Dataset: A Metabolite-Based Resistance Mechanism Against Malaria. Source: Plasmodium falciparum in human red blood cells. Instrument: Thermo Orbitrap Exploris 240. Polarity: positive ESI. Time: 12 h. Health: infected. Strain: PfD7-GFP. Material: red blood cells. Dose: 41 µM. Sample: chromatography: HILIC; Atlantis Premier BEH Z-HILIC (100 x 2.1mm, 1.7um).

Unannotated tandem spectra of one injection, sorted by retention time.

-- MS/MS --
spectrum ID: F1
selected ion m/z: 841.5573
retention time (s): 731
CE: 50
426.987 Th, 999
515.507 Th, 899

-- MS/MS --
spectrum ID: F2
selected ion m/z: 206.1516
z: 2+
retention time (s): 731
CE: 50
58.065 Th, 302
60.081 Th, 76
66.179 Th, 37
70.065 Th, 134
84.081 Th, 284
93.336 Th, 39
94.591 Th, 42
117.475 Th, 39
138.091 Th, 41
139.782 Th, 37
206.152 Th, 999
241.154 Th, 128
284.888 Th, 36
338.509 Th, 41

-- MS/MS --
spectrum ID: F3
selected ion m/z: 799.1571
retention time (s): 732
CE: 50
84.081 Th, 519
86.096 Th, 514
108.008 Th, 375
110.071 Th, 999
355.950 Th, 408
733.616 Th, 408

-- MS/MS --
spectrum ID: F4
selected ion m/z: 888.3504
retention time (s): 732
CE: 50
106.678 Th, 816
116.082 Th, 759
177.647 Th, 848
214.466 Th, 836
424.776 Th, 870
449.821 Th, 999

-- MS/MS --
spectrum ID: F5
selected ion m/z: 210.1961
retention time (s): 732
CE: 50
49.733 Th, 802
54.713 Th, 783
58.674 Th, 647
98.498 Th, 782
114.463 Th, 705
151.039 Th, 999

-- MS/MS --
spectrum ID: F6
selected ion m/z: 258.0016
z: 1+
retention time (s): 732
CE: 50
215.952 Th, 876
234.759 Th, 999

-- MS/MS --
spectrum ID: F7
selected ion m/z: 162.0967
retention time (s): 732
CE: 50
86.066 Th, 22
87.074 Th, 90
98.061 Th, 68
100.077 Th, 66
115.088 Th, 999
162.097 Th, 202

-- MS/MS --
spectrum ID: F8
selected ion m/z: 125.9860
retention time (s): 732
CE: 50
60.366 Th, 451
94.545 Th, 401
108.044 Th, 999

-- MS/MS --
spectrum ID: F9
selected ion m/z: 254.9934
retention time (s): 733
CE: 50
83.861 Th, 826
91.403 Th, 764
155.997 Th, 999
164.998 Th, 815

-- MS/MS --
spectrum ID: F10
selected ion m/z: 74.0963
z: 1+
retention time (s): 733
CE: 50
46.065 Th, 113
74.096 Th, 999

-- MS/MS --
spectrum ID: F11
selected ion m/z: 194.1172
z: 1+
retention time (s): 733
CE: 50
56.910 Th, 59
58.065 Th, 290
59.073 Th, 72
107.050 Th, 288
135.044 Th, 999
163.017 Th, 72
194.118 Th, 442

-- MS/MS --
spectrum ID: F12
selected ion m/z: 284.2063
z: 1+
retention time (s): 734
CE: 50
65.004 Th, 999
78.193 Th, 961
123.598 Th, 843
132.632 Th, 862
134.217 Th, 860

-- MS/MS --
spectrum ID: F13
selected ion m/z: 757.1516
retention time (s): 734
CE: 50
84.081 Th, 564
110.071 Th, 999
440.721 Th, 391
466.006 Th, 435
521.217 Th, 374

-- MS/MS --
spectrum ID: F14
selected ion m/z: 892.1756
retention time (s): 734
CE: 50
94.778 Th, 354
104.177 Th, 387
110.072 Th, 999
129.102 Th, 564
169.676 Th, 318
367.620 Th, 375

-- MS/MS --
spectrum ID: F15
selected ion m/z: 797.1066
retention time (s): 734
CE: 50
715.674 Th, 999
725.766 Th, 803

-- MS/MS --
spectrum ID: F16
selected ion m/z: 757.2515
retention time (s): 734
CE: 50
84.081 Th, 595
86.096 Th, 373
110.072 Th, 999
136.063 Th, 275
278.801 Th, 282
381.173 Th, 294

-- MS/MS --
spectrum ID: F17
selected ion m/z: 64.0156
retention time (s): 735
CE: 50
40.120 Th, 918
42.075 Th, 832
43.005 Th, 846
43.083 Th, 880
44.450 Th, 880
44.678 Th, 837
45.293 Th, 940
46.608 Th, 814
46.912 Th, 833
46.915 Th, 936
47.603 Th, 901
48.711 Th, 832
50.780 Th, 836
50.940 Th, 999
53.581 Th, 855
54.973 Th, 939
55.572 Th, 926
57.318 Th, 912
59.449 Th, 872
60.191 Th, 923
60.583 Th, 869
61.982 Th, 881

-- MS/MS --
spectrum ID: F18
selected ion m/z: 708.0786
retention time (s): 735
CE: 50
91.461 Th, 488
108.481 Th, 552
222.914 Th, 999
228.421 Th, 599
334.245 Th, 563

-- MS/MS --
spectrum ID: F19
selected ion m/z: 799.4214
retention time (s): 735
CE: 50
84.081 Th, 648
86.097 Th, 556
110.072 Th, 999
120.081 Th, 408
417.372 Th, 352
497.532 Th, 320
560.706 Th, 275
675.688 Th, 312

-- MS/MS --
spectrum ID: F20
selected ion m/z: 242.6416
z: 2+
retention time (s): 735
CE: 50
58.065 Th, 715
67.054 Th, 219
70.065 Th, 156
74.024 Th, 175
84.081 Th, 999
88.039 Th, 690
98.078 Th, 103
116.034 Th, 79
128.107 Th, 69
134.045 Th, 187
153.612 Th, 328
185.129 Th, 200
195.115 Th, 75
195.150 Th, 85
197.644 Th, 142
234.130 Th, 88
240.170 Th, 531
242.642 Th, 378
306.218 Th, 346
334.213 Th, 90
351.240 Th, 109
369.251 Th, 196

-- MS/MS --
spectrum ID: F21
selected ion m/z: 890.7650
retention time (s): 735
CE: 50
522.793 Th, 999

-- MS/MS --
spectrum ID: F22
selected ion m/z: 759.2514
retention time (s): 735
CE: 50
84.080 Th, 829
86.097 Th, 637
110.071 Th, 999
123.945 Th, 582
217.026 Th, 614
239.209 Th, 590
643.689 Th, 723
658.664 Th, 625

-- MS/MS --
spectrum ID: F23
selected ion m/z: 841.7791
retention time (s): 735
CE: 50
841.502 Th, 999
1098.595 Th, 601
2388.309 Th, 826

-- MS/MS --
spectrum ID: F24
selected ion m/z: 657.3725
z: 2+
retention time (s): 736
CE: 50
391.897 Th, 742
757.158 Th, 893
863.066 Th, 988
1105.191 Th, 880
1160.668 Th, 999

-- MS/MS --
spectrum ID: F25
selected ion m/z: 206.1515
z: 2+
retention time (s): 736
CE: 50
57.152 Th, 68
58.065 Th, 253
59.534 Th, 68
60.081 Th, 94
60.441 Th, 73
70.065 Th, 188
80.292 Th, 75
84.080 Th, 361
91.358 Th, 65
91.588 Th, 69
130.936 Th, 72
184.157 Th, 79
206.152 Th, 999
241.156 Th, 176
241.720 Th, 74
275.407 Th, 75
303.793 Th, 95

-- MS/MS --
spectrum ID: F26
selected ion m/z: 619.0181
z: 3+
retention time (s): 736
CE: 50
226.845 Th, 854
241.711 Th, 710
1854.498 Th, 999

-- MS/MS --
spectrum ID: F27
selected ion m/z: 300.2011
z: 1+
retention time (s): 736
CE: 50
65.430 Th, 877
91.308 Th, 937
132.058 Th, 999

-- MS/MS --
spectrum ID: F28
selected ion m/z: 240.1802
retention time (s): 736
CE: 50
62.562 Th, 999
135.655 Th, 967

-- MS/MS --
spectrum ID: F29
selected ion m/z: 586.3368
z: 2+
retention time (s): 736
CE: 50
185.163 Th, 999
197.614 Th, 764
204.316 Th, 719
222.918 Th, 934
249.821 Th, 764
272.419 Th, 767
275.204 Th, 805
656.112 Th, 865
1101.007 Th, 828

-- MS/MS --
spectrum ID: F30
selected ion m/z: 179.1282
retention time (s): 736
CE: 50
59.563 Th, 848
62.085 Th, 894
116.849 Th, 980
159.971 Th, 999

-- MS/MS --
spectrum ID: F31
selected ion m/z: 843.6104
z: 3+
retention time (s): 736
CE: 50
237.393 Th, 999
585.340 Th, 965
701.804 Th, 849
1486.767 Th, 929
2217.257 Th, 958

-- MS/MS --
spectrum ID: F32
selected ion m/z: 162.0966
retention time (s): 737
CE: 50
86.066 Th, 36
87.074 Th, 106
98.061 Th, 77
100.077 Th, 74
115.088 Th, 999
162.097 Th, 144

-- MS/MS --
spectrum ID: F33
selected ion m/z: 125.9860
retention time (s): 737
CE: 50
69.011 Th, 583
84.960 Th, 999
94.061 Th, 632
108.044 Th, 956

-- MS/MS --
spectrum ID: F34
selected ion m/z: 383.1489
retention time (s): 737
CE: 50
50.903 Th, 350
127.033 Th, 999
176.027 Th, 357
280.085 Th, 915
380.781 Th, 374

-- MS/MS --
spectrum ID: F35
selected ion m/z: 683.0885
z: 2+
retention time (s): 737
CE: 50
401.955 Th, 773
456.401 Th, 999
933.037 Th, 832
1266.639 Th, 888

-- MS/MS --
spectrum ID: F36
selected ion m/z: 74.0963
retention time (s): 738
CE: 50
46.065 Th, 117
74.096 Th, 999

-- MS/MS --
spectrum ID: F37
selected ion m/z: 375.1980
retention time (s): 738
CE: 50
70.065 Th, 867
110.000 Th, 516
116.010 Th, 488
203.151 Th, 652
375.201 Th, 999

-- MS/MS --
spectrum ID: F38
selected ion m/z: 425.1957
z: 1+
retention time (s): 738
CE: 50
68.945 Th, 943
73.104 Th, 972
95.061 Th, 923
214.067 Th, 935
219.070 Th, 897
278.144 Th, 999

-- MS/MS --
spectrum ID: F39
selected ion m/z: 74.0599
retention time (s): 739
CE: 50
46.065 Th, 999
74.060 Th, 98

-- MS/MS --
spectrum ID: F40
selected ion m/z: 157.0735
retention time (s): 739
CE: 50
70.066 Th, 31
83.060 Th, 40
84.064 Th, 134
94.048 Th, 57
96.064 Th, 53
110.071 Th, 219
111.075 Th, 999
113.108 Th, 29

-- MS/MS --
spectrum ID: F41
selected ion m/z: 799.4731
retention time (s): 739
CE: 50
84.081 Th, 441
86.096 Th, 388
110.071 Th, 999
129.102 Th, 389
357.843 Th, 270
403.338 Th, 302
671.993 Th, 309

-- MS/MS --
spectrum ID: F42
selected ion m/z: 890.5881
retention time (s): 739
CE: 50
767.445 Th, 999
861.821 Th, 705

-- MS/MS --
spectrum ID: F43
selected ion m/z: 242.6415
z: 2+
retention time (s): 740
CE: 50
58.065 Th, 726
67.054 Th, 204
70.029 Th, 72
70.065 Th, 78
74.024 Th, 185
84.081 Th, 999
88.039 Th, 698
98.078 Th, 144
99.008 Th, 75
116.034 Th, 78
128.108 Th, 137
134.045 Th, 254
153.612 Th, 297
185.128 Th, 276
195.149 Th, 165
234.128 Th, 56
240.171 Th, 567
242.641 Th, 437
306.218 Th, 404
334.213 Th, 111
351.233 Th, 242
369.251 Th, 153

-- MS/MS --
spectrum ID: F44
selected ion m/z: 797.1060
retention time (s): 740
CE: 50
472.336 Th, 999

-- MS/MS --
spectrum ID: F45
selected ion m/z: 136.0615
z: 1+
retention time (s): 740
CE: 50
63.047 Th, 37
136.062 Th, 999

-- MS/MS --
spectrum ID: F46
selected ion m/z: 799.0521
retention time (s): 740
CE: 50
84.081 Th, 659
86.096 Th, 505
110.072 Th, 999
129.102 Th, 415
209.164 Th, 292
370.278 Th, 341

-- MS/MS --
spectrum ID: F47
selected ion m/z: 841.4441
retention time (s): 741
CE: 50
404.193 Th, 956
632.195 Th, 999

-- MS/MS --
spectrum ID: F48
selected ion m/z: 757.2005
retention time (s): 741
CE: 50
84.081 Th, 878
86.097 Th, 411
94.918 Th, 396
110.071 Th, 999
129.102 Th, 472
346.763 Th, 324
680.993 Th, 393

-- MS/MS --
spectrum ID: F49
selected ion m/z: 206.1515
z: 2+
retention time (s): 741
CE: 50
58.065 Th, 328
70.065 Th, 282
84.081 Th, 286
91.543 Th, 101
116.054 Th, 93
206.152 Th, 999
273.992 Th, 98
286.753 Th, 104

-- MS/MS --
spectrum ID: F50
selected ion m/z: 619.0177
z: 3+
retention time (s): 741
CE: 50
167.900 Th, 960
168.688 Th, 919
246.309 Th, 873
438.273 Th, 937
1807.042 Th, 999

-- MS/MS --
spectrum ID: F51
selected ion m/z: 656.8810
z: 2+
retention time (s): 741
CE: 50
150.480 Th, 980
203.843 Th, 951
406.944 Th, 972
447.981 Th, 969
569.009 Th, 999

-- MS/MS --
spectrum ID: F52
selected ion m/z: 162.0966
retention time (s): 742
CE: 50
86.066 Th, 30
87.074 Th, 110
98.061 Th, 73
100.077 Th, 83
115.088 Th, 999
162.097 Th, 129

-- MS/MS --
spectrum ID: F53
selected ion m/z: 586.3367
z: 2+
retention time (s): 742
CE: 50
129.102 Th, 999
161.126 Th, 526
180.390 Th, 497
192.951 Th, 665
222.915 Th, 675
227.665 Th, 600
274.390 Th, 516
274.431 Th, 610
436.748 Th, 675

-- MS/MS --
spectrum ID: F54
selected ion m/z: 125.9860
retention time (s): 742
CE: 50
40.046 Th, 358
48.056 Th, 329
51.044 Th, 330
83.898 Th, 294
98.994 Th, 290
108.045 Th, 999

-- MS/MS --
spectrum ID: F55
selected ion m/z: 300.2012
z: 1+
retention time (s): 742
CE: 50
57.456 Th, 623
58.581 Th, 836
75.285 Th, 673
228.424 Th, 999
237.275 Th, 700

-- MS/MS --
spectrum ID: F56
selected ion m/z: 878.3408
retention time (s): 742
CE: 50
110.071 Th, 999
111.935 Th, 379
118.999 Th, 337
136.063 Th, 328
496.194 Th, 358
790.791 Th, 433

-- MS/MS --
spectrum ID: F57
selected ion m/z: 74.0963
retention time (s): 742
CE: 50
46.065 Th, 112
74.096 Th, 999

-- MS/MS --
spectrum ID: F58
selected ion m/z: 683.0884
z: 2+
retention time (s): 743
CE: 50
163.529 Th, 687
748.861 Th, 791
943.753 Th, 999
1213.927 Th, 916
1243.764 Th, 890

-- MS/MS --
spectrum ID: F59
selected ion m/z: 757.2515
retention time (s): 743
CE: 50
84.081 Th, 670
86.096 Th, 577
110.071 Th, 999
120.081 Th, 278
129.102 Th, 266

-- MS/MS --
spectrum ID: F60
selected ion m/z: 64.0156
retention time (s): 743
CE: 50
47.566 Th, 942
55.240 Th, 999

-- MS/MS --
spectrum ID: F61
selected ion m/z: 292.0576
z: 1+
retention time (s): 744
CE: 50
52.894 Th, 626
53.996 Th, 999
60.029 Th, 645
70.048 Th, 752
71.089 Th, 779
71.944 Th, 698
78.962 Th, 646
80.049 Th, 925
83.005 Th, 881
94.866 Th, 688
97.006 Th, 654
117.963 Th, 817
129.830 Th, 648
130.030 Th, 754
138.837 Th, 765
160.963 Th, 651
235.209 Th, 634
239.958 Th, 757
253.869 Th, 657
271.760 Th, 655
274.107 Th, 670
281.836 Th, 708

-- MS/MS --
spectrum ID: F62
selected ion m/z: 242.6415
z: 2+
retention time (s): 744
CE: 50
58.065 Th, 621
67.054 Th, 254
74.024 Th, 155
84.081 Th, 999
88.039 Th, 635
98.078 Th, 110
99.008 Th, 76
116.034 Th, 77
128.107 Th, 122
134.045 Th, 263
153.612 Th, 257
176.123 Th, 64
185.129 Th, 244
195.149 Th, 128
197.645 Th, 96
234.129 Th, 94
240.171 Th, 540
242.642 Th, 442
306.217 Th, 348
334.212 Th, 114
351.239 Th, 205
369.249 Th, 228

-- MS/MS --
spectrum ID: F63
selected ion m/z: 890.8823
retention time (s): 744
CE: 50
827.558 Th, 999
881.089 Th, 931
